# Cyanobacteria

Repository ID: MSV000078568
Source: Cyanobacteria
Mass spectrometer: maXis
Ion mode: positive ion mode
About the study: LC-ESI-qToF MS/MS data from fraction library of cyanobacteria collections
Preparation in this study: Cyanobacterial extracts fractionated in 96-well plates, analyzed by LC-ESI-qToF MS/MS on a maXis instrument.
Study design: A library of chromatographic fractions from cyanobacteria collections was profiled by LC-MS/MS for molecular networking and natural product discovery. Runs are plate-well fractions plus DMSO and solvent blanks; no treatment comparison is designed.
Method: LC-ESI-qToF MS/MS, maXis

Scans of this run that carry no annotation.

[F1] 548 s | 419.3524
[177.132, 48] | [190.126, 46] | [204.941, 43] | [248.188, 45] | [251.046, 64] | [253.188, 46] | [268.276, 45] | [291.194, 99] | [333.222, 42] | [337.268, 44] | [347.244, 76] | [347.407, 44] | [348.256, 100] | [363.342, 52] | [370.317, 77] | [377.227, 43] | [381.180, 46] | [417.310, 44]

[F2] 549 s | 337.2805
[135.081, 6] | [150.104, 4] | [163.109, 5] | [165.168, 4] | [180.079, 4] | [205.168, 5] | [221.108, 4] | [233.187, 13] | [251.030, 3] | [276.243, 12] | [277.251, 100] | [278.251, 15] | [317.114, 3] | [319.259, 3] | [320.267, 6] | [335.184, 6] | [335.252, 7] | [335.285, 4]

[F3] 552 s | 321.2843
[111.111, 11] | [123.116, 10] | [158.100, 10] | [177.084, 10] | [184.885, 13] | [245.892, 13] | [252.881, 13] | [277.211, 11] | [283.118, 11] | [287.694, 19] | [291.113, 14] | [302.139, 13] | [304.225, 11] | [305.215, 10] | [306.189, 11] | [316.236, 10] | [318.667, 13] | [319.222, 100]

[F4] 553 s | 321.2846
[133.966, 11] | [148.126, 10] | [150.135, 9] | [155.084, 13] | [160.105, 10] | [190.175, 10] | [191.098, 9] | [193.123, 10] | [217.034, 12] | [235.171, 9] | [237.066, 12] | [247.129, 10] | [248.131, 10] | [275.241, 11] | [283.122, 9] | [319.138, 17] | [319.223, 100] | [319.337, 9]

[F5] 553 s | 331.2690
[113.062, 54] | [121.095, 57] | [138.065, 100] | [142.083, 67] | [164.157, 65] | [174.091, 60] | [183.120, 60] | [189.019, 67] | [192.101, 78] | [223.157, 61] | [225.163, 64] | [259.071, 61] | [265.195, 56] | [297.192, 63] | [301.268, 56] | [310.294, 72] | [329.089, 56] | [329.169, 67]

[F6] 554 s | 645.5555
[165.018, 11] | [168.092, 9] | [192.153, 12] | [198.074, 9] | [281.163, 9] | [288.998, 10] | [331.259, 100] | [332.263, 33] | [337.272, 44] | [339.200, 11] | [339.280, 10] | [340.182, 10] | [340.274, 10] | [351.245, 9] | [367.233, 13] | [408.110, 9] | [643.354, 12] | [643.435, 14]

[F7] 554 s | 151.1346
[107.073, 8] | [120.080, 12] | [122.096, 7] | [128.998, 8] | [132.079, 5] | [134.096, 40] | [135.104, 100] | [136.107, 21] | [149.123, 10]

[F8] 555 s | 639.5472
[135.076, 10] | [167.102, 9] | [177.111, 11] | [189.089, 9] | [226.991, 9] | [238.116, 10] | [261.144, 9] | [277.209, 8] | [315.225, 8] | [321.266, 9] | [322.285, 13] | [331.259, 100] | [332.266, 29] | [337.270, 9] | [370.237, 9] | [569.309, 10] | [590.473, 8] | [637.456, 11]

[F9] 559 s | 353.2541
[130.931, 34] | [145.099, 27] | [149.016, 25] | [159.075, 26] | [185.104, 29] | [207.906, 25] | [260.254, 26] | [267.208, 26] | [287.960, 26] | [305.211, 32] | [313.290, 100] | [323.224, 25] | [331.299, 36] | [331.883, 26] | [351.169, 37] | [351.194, 70] | [351.223, 51] | [351.250, 62]

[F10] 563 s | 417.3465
[95.089, 26] | [107.087, 28] | [116.055, 26] | [119.086, 29] | [149.025, 27] | [165.122, 29] | [175.015, 36] | [191.109, 30] | [271.241, 26] | [309.121, 33] | [349.189, 34] | [357.315, 32] | [382.321, 33] | [386.811, 30] | [399.323, 100] | [400.327, 52] | [415.199, 48] | [415.280, 47]

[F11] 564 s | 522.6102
[139.114, 68] | [201.136, 72] | [210.055, 78] | [226.952, 100] | [236.904, 80] | [249.116, 73] | [321.999, 68] | [371.217, 70] | [388.854, 73] | [389.245, 78] | [419.289, 77] | [443.047, 80] | [449.302, 68] | [456.859, 70] | [485.803, 73] | [519.368, 72] | [520.318, 70] | [520.359, 90]

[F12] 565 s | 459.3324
[97.071, 40] | [123.080, 36] | [137.075, 40] | [161.106, 40] | [189.136, 40] | [203.069, 34] | [219.182, 37] | [254.139, 34] | [271.209, 37] | [313.256, 35] | [315.200, 40] | [398.371, 49] | [426.257, 40] | [445.312, 40] | [448.922, 37] | [456.259, 45] | [457.203, 36] | [457.361, 100]

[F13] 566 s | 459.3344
[109.098, 9] | [157.108, 12] | [163.152, 9] | [173.131, 12] | [185.140, 10] | [207.135, 10] | [231.172, 12] | [261.987, 9] | [262.142, 10] | [276.130, 10] | [303.115, 9] | [393.197, 10] | [413.341, 11] | [423.364, 12] | [455.281, 12] | [456.275, 24] | [457.282, 15] | [457.368, 100]

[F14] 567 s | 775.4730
[151.112, 61] | [179.103, 65] | [206.071, 64] | [224.059, 56] | [339.192, 56] | [349.275, 58] | [353.244, 67] | [366.237, 84] | [368.193, 88] | [399.254, 56] | [416.194, 60] | [432.202, 100] | [459.328, 65] | [583.886, 68] | [730.997, 69] | [771.479, 69] | [772.490, 59] | [773.481, 62]

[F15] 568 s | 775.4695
[174.088, 26] | [197.061, 27] | [249.157, 27] | [319.159, 27] | [349.279, 49] | [366.239, 50] | [368.205, 72] | [426.143, 27] | [433.197, 35] | [434.208, 40] | [441.307, 33] | [498.455, 27] | [499.918, 32] | [695.933, 26] | [754.464, 33] | [771.487, 100] | [772.483, 97] | [773.475, 59]

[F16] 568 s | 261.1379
[132.045, 59] | [162.134, 55] | [173.113, 67] | [231.126, 59] | [240.733, 64] | [243.088, 56] | [249.255, 64] | [259.078, 100] | [259.113, 53] | [259.279, 51]

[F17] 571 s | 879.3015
[116.053, 6] | [129.145, 3] | [132.989, 3] | [134.033, 3] | [172.115, 12] | [173.116, 5] | [208.087, 3] | [248.115, 3] | [268.021, 3] | [286.034, 4] | [341.241, 3] | [397.149, 3] | [471.103, 100] | [472.107, 17] | [473.101, 58] | [474.101, 11] | [475.099, 7] | [875.587, 4]

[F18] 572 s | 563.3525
[109.063, 28] | [117.095, 34] | [158.963, 37] | [226.952, 100] | [267.120, 28] | [294.936, 67] | [340.149, 28] | [349.022, 37] | [358.804, 30] | [362.924, 49] | [492.369, 30] | [501.708, 29] | [525.341, 29] | [560.307, 47] | [560.411, 28] | [561.312, 82] | [561.347, 50] | [561.392, 89]

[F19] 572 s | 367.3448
[92.059, 25] | [107.087, 42] | [109.106, 29] | [111.119, 43] | [123.120, 30] | [131.107, 26] | [145.104, 46] | [147.117, 35] | [157.098, 39] | [159.114, 100] | [162.139, 27] | [199.148, 25] | [227.178, 34] | [242.205, 27] | [255.260, 29] | [352.312, 24] | [365.197, 25] | [365.322, 46]

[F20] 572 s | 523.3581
[149.059, 73] | [187.109, 72] | [201.124, 67] | [271.198, 51] | [327.114, 48] | [373.311, 67] | [383.188, 62] | [383.333, 100] | [384.333, 55] | [401.344, 56] | [439.250, 64] | [453.271, 75] | [477.332, 51] | [495.345, 51] | [520.574, 62] | [521.342, 85] | [521.379, 68] | [521.586, 55]

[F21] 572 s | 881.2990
[97.008, 6] | [172.114, 23] | [174.111, 6] | [242.924, 6] | [261.144, 6] | [263.164, 6] | [288.029, 15] | [296.132, 6] | [343.202, 6] | [400.260, 9] | [461.319, 7] | [469.290, 7] | [471.105, 100] | [472.107, 42] | [473.102, 59] | [474.103, 16] | [476.103, 7] | [654.445, 7]

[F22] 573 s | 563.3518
[129.053, 22] | [158.999, 25] | [173.090, 27] | [174.060, 23] | [218.114, 23] | [226.950, 100] | [251.159, 21] | [274.182, 20] | [362.924, 47] | [377.311, 27] | [391.352, 22] | [430.913, 55] | [437.276, 28] | [479.180, 21] | [493.327, 21] | [561.246, 39] | [561.335, 21] | [561.386, 41]

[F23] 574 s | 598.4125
[155.064, 30] | [173.079, 33] | [205.206, 28] | [209.087, 29] | [235.134, 33] | [358.759, 37] | [405.268, 35] | [459.274, 37] | [472.149, 32] | [499.352, 29] | [529.326, 41] | [529.383, 56] | [531.297, 35] | [595.380, 100] | [595.924, 56] | [596.378, 52] | [596.413, 74] | [596.892, 30]

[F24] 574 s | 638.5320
[157.969, 64] | [171.119, 82] | [203.105, 75] | [217.104, 64] | [229.088, 90] | [232.077, 76] | [238.035, 71] | [267.957, 59] | [311.325, 78] | [357.343, 71] | [362.038, 76] | [362.938, 67] | [364.933, 67] | [365.309, 67] | [417.303, 68] | [436.944, 70] | [476.309, 100] | [575.390, 60]

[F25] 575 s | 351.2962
[133.087, 6] | [136.045, 6] | [160.118, 6] | [189.122, 7] | [207.098, 6] | [218.173, 6] | [226.949, 9] | [227.051, 6] | [227.948, 6] | [240.196, 7] | [281.219, 6] | [289.181, 6] | [291.265, 35] | [313.291, 6] | [336.257, 16] | [349.185, 100] | [349.269, 11] | [349.301, 9]

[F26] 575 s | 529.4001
[107.083, 86] | [108.090, 78] | [141.183, 98] | [153.130, 78] | [161.129, 95] | [199.064, 85] | [200.944, 74] | [202.066, 79] | [203.028, 91] | [203.068, 85] | [241.113, 81] | [289.100, 88] | [426.344, 76] | [463.262, 100] | [511.238, 85] | [512.323, 90] | [526.297, 95] | [526.537, 78]

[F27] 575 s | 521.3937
[170.978, 33] | [187.146, 30] | [209.078, 30] | [235.002, 29] | [240.274, 34] | [247.170, 31] | [271.205, 30] | [279.120, 100] | [320.865, 31] | [384.173, 28] | [439.252, 41] | [480.335, 32] | [495.374, 44] | [503.426, 34] | [518.348, 58] | [519.286, 42] | [519.360, 49] | [519.423, 50]

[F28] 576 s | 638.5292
[135.007, 52] | [177.092, 59] | [189.095, 60] | [226.953, 100] | [271.087, 77] | [283.261, 60] | [359.679, 65] | [362.922, 60] | [367.223, 62] | [431.930, 56] | [435.290, 53] | [493.341, 59] | [566.901, 53] | [617.917, 72] | [620.666, 52] | [623.420, 64] | [635.419, 72] | [635.451, 100]

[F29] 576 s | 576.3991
[147.115, 78] | [163.106, 70] | [165.128, 90] | [183.107, 76] | [187.016, 89] | [210.113, 78] | [221.144, 76] | [254.285, 71] | [291.195, 71] | [342.193, 83] | [357.163, 81] | [439.253, 100] | [477.249, 78] | [566.398, 83] | [569.311, 84] | [573.353, 97] | [574.282, 76] | [574.423, 100]

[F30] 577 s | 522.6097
[123.114, 33] | [169.094, 34] | [193.084, 46] | [197.985, 27] | [219.100, 30] | [233.167, 30] | [253.090, 30] | [260.171, 27] | [266.256, 26] | [267.126, 27] | [270.318, 34] | [279.120, 100] | [299.202, 30] | [405.365, 25] | [485.834, 27] | [503.377, 27] | [504.968, 34] | [517.748, 26]

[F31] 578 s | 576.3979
[173.077, 40] | [210.058, 31] | [210.113, 37] | [243.148, 27] | [341.281, 30] | [371.820, 28] | [389.222, 35] | [407.198, 28] | [437.226, 28] | [439.766, 28] | [447.281, 28] | [489.279, 32] | [527.854, 28] | [565.903, 38] | [566.400, 45] | [573.327, 39] | [573.906, 100] | [574.403, 66]

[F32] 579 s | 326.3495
[116.106, 28] | [137.129, 26] | [195.194, 26] | [213.150, 25] | [243.881, 25] | [253.192, 33] | [256.267, 100] | [257.269, 35] | [258.274, 27] | [263.856, 25] | [279.234, 37] | [283.296, 33] | [285.278, 24] | [287.323, 29] | [304.294, 31] | [305.041, 30] | [324.226, 41] | [324.331, 51]

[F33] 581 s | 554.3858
[134.114, 25] | [205.081, 24] | [232.136, 39] | [254.160, 30] | [342.190, 27] | [372.911, 28] | [417.739, 42] | [461.278, 27] | [483.289, 25] | [483.359, 29] | [515.375, 42] | [543.889, 43] | [551.358, 100] | [551.625, 41] | [551.834, 28] | [551.898, 39] | [552.370, 35] | [552.650, 35]

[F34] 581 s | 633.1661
[90.978, 50] | [158.962, 43] | [165.028, 54] | [203.108, 45] | [207.041, 45] | [209.039, 52] | [226.950, 63] | [230.268, 43] | [268.003, 43] | [271.133, 43] | [361.044, 60] | [362.927, 86] | [403.321, 44] | [430.913, 100] | [433.313, 45] | [447.108, 45] | [598.407, 44] | [631.242, 43]

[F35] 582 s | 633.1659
[158.966, 28] | [223.063, 51] | [226.950, 66] | [227.038, 35] | [283.049, 30] | [286.011, 36] | [299.071, 59] | [300.063, 32] | [355.072, 50] | [362.927, 46] | [371.099, 51] | [372.102, 37] | [373.097, 100] | [374.100, 38] | [430.910, 44] | [446.119, 44] | [447.119, 36] | [448.106, 39]

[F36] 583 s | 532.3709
[133.118, 40] | [166.088, 34] | [177.114, 41] | [199.207, 35] | [358.277, 36] | [380.275, 38] | [380.788, 44] | [463.790, 52] | [465.221, 34] | [521.369, 36] | [521.861, 41] | [529.347, 35] | [529.391, 39] | [529.428, 39] | [529.817, 48] | [530.330, 42] | [530.389, 100] | [530.817, 59]

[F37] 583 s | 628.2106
[207.032, 12] | [223.065, 33] | [224.062, 26] | [225.043, 14] | [266.999, 22] | [281.054, 16] | [285.005, 18] | [299.065, 19] | [341.016, 16] | [355.069, 44] | [356.072, 11] | [371.099, 100] | [372.108, 42] | [373.100, 13] | [429.087, 12] | [445.121, 33] | [446.125, 22] | [447.122, 11]

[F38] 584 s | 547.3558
[103.060, 57] | [124.041, 41] | [185.137, 53] | [192.111, 43] | [193.114, 44] | [207.095, 46] | [225.204, 48] | [244.138, 41] | [350.272, 49] | [366.197, 45] | [400.276, 42] | [411.300, 41] | [468.346, 63] | [479.268, 53] | [483.267, 43] | [511.347, 62] | [545.252, 54] | [545.385, 100]

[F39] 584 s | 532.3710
[109.102, 12] | [161.059, 11] | [192.115, 12] | [276.163, 12] | [315.204, 11] | [395.735, 18] | [399.337, 12] | [407.664, 13] | [447.305, 12] | [466.212, 13] | [501.793, 11] | [521.351, 22] | [521.875, 12] | [529.383, 100] | [529.884, 17] | [530.234, 12] | [530.389, 89] | [530.532, 14]

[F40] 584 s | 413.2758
[125.918, 36] | [133.065, 28] | [150.135, 27] | [151.154, 33] | [161.099, 28] | [163.116, 31] | [164.068, 32] | [192.117, 29] | [213.170, 31] | [269.112, 29] | [269.193, 31] | [289.282, 32] | [330.275, 31] | [333.275, 39] | [366.353, 29] | [372.173, 28] | [410.469, 100] | [411.471, 34]

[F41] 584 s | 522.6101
[151.078, 84] | [177.106, 93] | [184.889, 67] | [209.044, 85] | [245.128, 69] | [247.013, 78] | [270.315, 75] | [271.333, 76] | [281.079, 78] | [320.857, 64] | [345.238, 100] | [356.298, 69] | [378.209, 78] | [437.190, 85] | [481.191, 79] | [519.375, 99] | [519.483, 72] | [520.368, 66]

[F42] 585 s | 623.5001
[119.086, 40] | [155.087, 41] | [178.129, 44] | [218.071, 48] | [236.136, 43] | [285.198, 41] | [291.191, 46] | [365.297, 54] | [367.287, 44] | [391.273, 56] | [405.295, 64] | [451.333, 57] | [463.331, 44] | [475.335, 100] | [476.337, 98] | [531.401, 60] | [532.404, 41] | [621.423, 78]

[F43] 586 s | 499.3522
[145.066, 52] | [163.113, 49] | [163.984, 53] | [166.088, 51] | [194.081, 49] | [226.949, 100] | [227.105, 49] | [250.126, 49] | [333.280, 52] | [401.249, 57] | [462.338, 66] | [465.286, 58] | [486.360, 52] | [487.291, 62] | [490.389, 52] | [496.342, 81] | [496.560, 77] | [497.803, 52]

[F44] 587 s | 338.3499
[102.089, 13] | [111.116, 8] | [116.105, 7] | [123.118, 9] | [132.987, 9] | [135.002, 8] | [158.150, 8] | [172.167, 7] | [199.070, 9] | [205.189, 8] | [230.866, 8] | [233.909, 9] | [256.262, 100] | [257.267, 31] | [267.997, 8] | [298.308, 7] | [299.309, 10] | [330.764, 8]

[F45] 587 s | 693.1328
[107.966, 81] | [145.020, 83] | [204.179, 90] | [211.094, 80] | [222.142, 75] | [307.263, 97] | [355.077, 83] | [355.261, 78] | [360.319, 93] | [371.157, 98] | [403.976, 86] | [421.187, 88] | [475.941, 76] | [488.866, 95] | [536.167, 76] | [652.493, 100] | [671.509, 75] | [688.410, 76]

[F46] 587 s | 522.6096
[181.047, 68] | [226.254, 60] | [243.933, 61] | [247.155, 67] | [265.141, 86] | [279.135, 68] | [290.194, 64] | [346.210, 65] | [352.201, 60] | [359.156, 60] | [435.221, 57] | [453.324, 62] | [453.938, 75] | [454.354, 65] | [458.947, 58] | [488.834, 100] | [519.174, 76] | [520.584, 61]

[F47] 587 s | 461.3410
[122.098, 79] | [167.028, 67] | [174.102, 63] | [175.109, 59] | [191.079, 73] | [194.112, 62] | [195.075, 62] | [233.094, 59] | [256.961, 70] | [290.235, 75] | [290.299, 81] | [329.253, 59] | [336.274, 59] | [419.351, 60] | [421.342, 60] | [458.300, 69] | [459.326, 100] | [459.378, 69]

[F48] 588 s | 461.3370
[126.070, 74] | [153.054, 74] | [153.162, 71] | [159.080, 79] | [163.114, 74] | [165.089, 76] | [175.080, 88] | [179.103, 91] | [210.116, 93] | [221.088, 76] | [246.095, 100] | [257.076, 100] | [262.155, 90] | [274.180, 81] | [279.228, 71] | [316.276, 76] | [428.361, 76] | [456.694, 88]

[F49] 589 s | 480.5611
[107.048, 21] | [152.105, 23] | [174.986, 26] | [180.927, 22] | [194.020, 21] | [228.273, 24] | [261.115, 21] | [371.176, 21] | [393.115, 21] | [413.265, 100] | [413.346, 23] | [414.270, 45] | [430.790, 22] | [455.275, 21] | [460.282, 20] | [477.313, 20] | [477.353, 27] | [478.162, 20]

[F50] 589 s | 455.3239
[149.135, 4] | [161.127, 4] | [165.097, 5] | [165.128, 4] | [207.178, 4] | [222.130, 4] | [316.162, 4] | [361.273, 9] | [367.283, 6] | [385.240, 4] | [407.318, 7] | [413.266, 100] | [413.327, 8] | [414.270, 27] | [416.288, 5] | [417.206, 4] | [417.271, 6] | [453.301, 6]

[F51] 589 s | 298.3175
[62.979, 69] | [92.054, 100] | [109.100, 78] | [125.094, 84] | [160.965, 71] | [165.164, 76] | [165.927, 74] | [184.891, 96] | [185.121, 78] | [189.163, 78] | [220.937, 80] | [226.770, 63] | [283.175, 94]

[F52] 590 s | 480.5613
[188.103, 10] | [199.112, 9] | [200.958, 12] | [265.102, 12] | [271.104, 10] | [285.017, 11] | [311.295, 10] | [333.208, 10] | [392.366, 11] | [412.905, 9] | [413.267, 100] | [414.271, 15] | [424.227, 10] | [439.349, 11] | [441.337, 17] | [442.307, 12] | [442.335, 13] | [443.342, 11]

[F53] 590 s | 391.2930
[113.130, 17] | [113.145, 14] | [117.088, 14] | [149.023, 100] | [150.031, 14] | [155.107, 16] | [167.030, 23] | [177.021, 14] | [227.165, 15] | [251.112, 17] | [261.148, 47] | [297.137, 14] | [301.233, 18] | [311.305, 19] | [333.284, 16] | [334.175, 17] | [389.246, 15] | [389.339, 18]

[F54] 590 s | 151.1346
[60.037, 7] | [60.916, 8] | [91.058, 10] | [106.066, 10] | [108.070, 10] | [108.093, 11] | [120.083, 23] | [121.080, 9] | [126.061, 7] | [133.088, 9] | [134.096, 48] | [135.104, 100] | [136.107, 14] | [149.023, 7] | [149.116, 11] | [151.132, 93]

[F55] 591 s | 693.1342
[205.087, 83] | [205.121, 95] | [226.957, 74] | [250.088, 73] | [269.171, 67] | [291.212, 70] | [301.150, 100] | [301.204, 67] | [305.163, 68] | [315.201, 68] | [362.937, 100] | [434.088, 67] | [486.211, 67] | [655.102, 67] | [655.178, 76] | [664.211, 82] | [690.464, 70] | [691.464, 98]

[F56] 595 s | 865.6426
[203.048, 60] | [227.105, 57] | [229.089, 54] | [242.924, 54] | [265.955, 85] | [290.031, 58] | [306.897, 55] | [328.676, 70] | [345.315, 61] | [386.181, 60] | [393.056, 62] | [430.930, 70] | [446.317, 58] | [477.372, 55] | [480.551, 55] | [715.073, 65] | [862.601, 61] | [863.535, 100]

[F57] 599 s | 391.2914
[137.098, 11] | [145.102, 13] | [149.023, 100] | [150.021, 9] | [158.962, 10] | [167.034, 18] | [172.112, 11] | [187.959, 9] | [204.082, 10] | [263.161, 12] | [281.173, 10] | [317.094, 11] | [320.872, 11] | [350.992, 9] | [375.313, 12] | [389.210, 12] | [389.255, 13] | [389.357, 11]

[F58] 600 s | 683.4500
[135.081, 74] | [141.053, 71] | [161.097, 74] | [225.184, 64] | [229.979, 72] | [249.157, 100] | [271.091, 65] | [278.932, 70] | [281.180, 88] | [287.161, 74] | [298.938, 67] | [311.249, 99] | [312.202, 77] | [417.231, 68] | [425.228, 72] | [558.355, 83] | [613.362, 65] | [681.430, 90]

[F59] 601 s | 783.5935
[301.142, 4] | [393.299, 100] | [394.302, 20] | [395.304, 3] | [413.267, 44] | [414.270, 10]

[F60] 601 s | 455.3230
[189.017, 4] | [223.131, 3] | [301.141, 2] | [413.267, 100] | [414.270, 23] | [415.271, 5]
